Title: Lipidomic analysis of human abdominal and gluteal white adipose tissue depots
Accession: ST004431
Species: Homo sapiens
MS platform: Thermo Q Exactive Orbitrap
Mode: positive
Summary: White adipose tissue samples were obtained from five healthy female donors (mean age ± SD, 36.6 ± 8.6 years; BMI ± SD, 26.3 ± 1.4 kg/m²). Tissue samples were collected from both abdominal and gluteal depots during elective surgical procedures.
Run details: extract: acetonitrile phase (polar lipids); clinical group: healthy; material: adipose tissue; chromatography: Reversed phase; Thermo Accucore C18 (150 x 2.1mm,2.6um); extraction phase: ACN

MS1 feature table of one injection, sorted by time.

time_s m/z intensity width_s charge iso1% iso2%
985 373.2959 4.9e4 40 - - -
985 549.9192 4.9e4 27 - - -
985 688.5238 4.4e4 24 - - -
987 762.6623 4.8e4 29 - - -
987 906.8284 4.6e4 35 - - -
987 369.2645 4.3e4 35 - - -
990 684.6152 1.4e5 45 1 56 -
990 689.5708 7.7e4 51 - - -
990 526.8654 6.2e4 109 - - -
990 283.2269 6.1e4 310 - - -
990 615.9590 4.9e4 43 - - -
990 759.5755 4.6e4 19 - - -
993 741.6029 1.0e5 24 - - -
993 839.7533 4.7e4 24 - - -
995 736.6468 1.0e5 29 1 58 -
995 796.7404 4.5e4 29 - - -
995 356.2894 4.2e4 16 - - -
998 710.6310 1.7e5 29 1 44 -
998 647.5602 1.3e5 13 - - -
998 715.5867 1.1e5 27 - - -
998 362.2910 5.2e4 48 - - -
998 453.1669 4.7e4 24 - - -
1001 255.1961 5.2e4 86 - - -
1003 505.3916 4.8e4 38 - - -
1003 272.2228 4.6e4 19 - - -
1006 475.3111 5.7e4 43 - - -
1006 538.3995 5.4e4 21 - - -
1006 726.6255 4.2e4 30 - - -
1009 616.3863 7.0e4 193 - - -
1009 593.9455 5.4e4 40 - - -
1009 619.3538 4.5e4 24 - - -
1014 374.0639 4.8e4 75 - - -
1017 565.6042 1.9e5 14 - - -
1017 328.2572 5.2e4 22 - - -
1017 483.3433 5.0e4 22 - - -
1017 575.1268 4.8e4 43 - - -
1019 862.7522 6.4e4 187 - - -
1019 492.8859 5.0e4 19 - - -
1019 576.5370 4.9e4 32 - - -
1019 672.5265 4.8e4 24 - - -
1019 460.2937 4.4e4 45 - - -
1022 650.6465 1.2e5 13 - - -
1022 672.6283 9.0e4 11 - - -
1025 737.5756 2.0e5 11 - - -
1025 732.6185 1.3e5 13 - - -
1025 481.2856 5.1e4 19 - - -
1025 845.8022 4.8e4 29 - - -
1028 493.1234 1.1e5 917 - - -
1028 698.6303 5.7e4 38 - - -
1030 358.1513 6.8e4 878 - - -
1030 724.6469 5.5e4 30 - - -
1030 300.2176 4.7e4 16 - - -
1033 744.6549 7.2e4 11 - - -
1033 408.9200 7.2e4 394 - - -
1033 363.2941 5.5e4 69 - - -
1033 371.8855 4.8e4 37 - - -
1035 537.5371 3.4e5 16 1 42 -
1035 445.9720 5.9e4 29 - - -
1035 659.5161 4.3e4 16 - - -
1035 284.9939 4.3e4 24 - - -
1038 255.9786 5.3e4 38 - - -
1038 356.9105 5.0e4 40 - - -
1038 657.5870 4.9e4 59 - - -
1041 578.0412 8.4e4 149 - - -
1041 306.2433 5.4e4 123 - - -
1041 319.2253 5.0e4 37 - - -
1043 538.3994 5.5e4 29 - - -
1043 505.3913 5.4e4 37 - - -
1043 264.9290 4.4e4 24 - - -
1043 294.2413 4.3e4 11 - - -
1046 307.1908 5.2e4 45 - - -
1046 328.2570 5.1e4 27 - - -
1049 739.6656 7.8e4 29 - - -
1049 744.6217 7.0e4 19 - - -
1049 409.2727 4.1e4 21 - - -
1049 894.8117 4.1e4 45 - - -
1051 790.6938 2.1e5 35 1 57 -
1051 795.6496 1.7e5 32 1 45 -
1051 578.3752 7.9e4 222 - - -
1051 906.7764 6.5e4 48 - - -
1051 687.2035 5.8e4 139 - - -
1051 796.7399 5.3e4 40 - - -
1051 295.2127 5.3e4 158 - - -
1054 371.3276 6.3e4 238 - - -
1057 764.6780 2.1e5 32 1 52 -
1057 712.6465 1.5e5 35 1 52 -
1057 717.6019 1.2e5 27 1 44 -
1059 738.6622 1.9e5 32 - - -
1059 821.6650 1.7e5 27 1 53 -
1059 743.6178 1.5e5 29 - - -
1059 429.8444 4.9e4 136 - - -
1062 769.6339 1.8e5 32 1 53 -
1062 817.7123 1.3e5 29 - - -
1065 843.7316 6.4e4 24 - - -
1065 891.7864 5.9e4 136 - - -
1067 470.3336 4.8e4 32 - - -
1067 672.5269 4.7e4 27 - - -
1067 571.9323 4.4e4 27 - - -
1070 251.1640 5.2e4 53 - - -
1073 868.7417 1.1e5 43 - - -
